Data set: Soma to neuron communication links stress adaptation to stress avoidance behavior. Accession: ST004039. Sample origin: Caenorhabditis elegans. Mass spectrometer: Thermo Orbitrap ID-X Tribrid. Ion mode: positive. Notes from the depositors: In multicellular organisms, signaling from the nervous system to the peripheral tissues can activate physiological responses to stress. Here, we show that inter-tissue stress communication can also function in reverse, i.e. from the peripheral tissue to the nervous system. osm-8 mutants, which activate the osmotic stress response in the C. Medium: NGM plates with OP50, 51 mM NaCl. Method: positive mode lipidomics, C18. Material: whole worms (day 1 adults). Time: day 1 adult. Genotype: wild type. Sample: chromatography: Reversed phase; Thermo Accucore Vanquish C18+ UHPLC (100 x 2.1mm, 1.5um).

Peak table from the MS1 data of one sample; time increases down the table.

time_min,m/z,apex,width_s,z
9.06,856.585,3.8e5,15,1
9.06,288.181,1.8e5,30,-
9.09,662.476,9.1e5,9,1
9.09,768.590,2.5e5,9,-
9.09,768.599,2.3e5,11,1
9.12,790.535,1.8e6,11,1
9.12,826.607,1.1e6,11,1
9.14,750.507,1.6e6,11,1
9.14,1486.084,1.9e5,11,1
9.17,700.491,1.6e6,11,1
9.17,723.588,8.5e5,8,1
9.17,346.222,4.2e5,30,-
9.17,756.598,1.8e5,8,-
9.17,756.508,1.8e5,9,-
9.19,814.607,8.6e5,9,1
9.19,436.342,4.7e5,27,1
9.19,740.520,4.0e5,12,1
9.19,376.233,3.5e5,35,1
9.19,800.519,3.0e5,9,1
9.19,408.259,2.9e5,24,-
9.19,306.191,2.1e5,29,-
9.19,360.238,2.1e5,32,-
9.19,1474.084,1.7e5,6,1
9.19,300.181,1.7e5,32,-
9.22,836.591,4.7e5,9,1
9.22,586.540,4.5e5,9,1
9.22,364.233,3.6e5,27,-
9.22,420.259,3.4e5,29,-
9.22,350.217,3.1e5,26,-
9.22,823.596,2.5e5,6,1
9.22,776.591,2.4e5,9,1
9.22,614.572,2.4e5,8,1
9.22,374.217,2.2e5,30,-
9.22,348.238,1.9e5,27,-
9.22,664.494,1.5e5,6,-
9.22,439.451,1.5e5,6,-
9.24,712.491,1.1e6,9,1
9.24,754.538,7.2e5,11,1
9.24,885.548,5.5e5,8,1
9.24,404.264,2.9e5,30,-
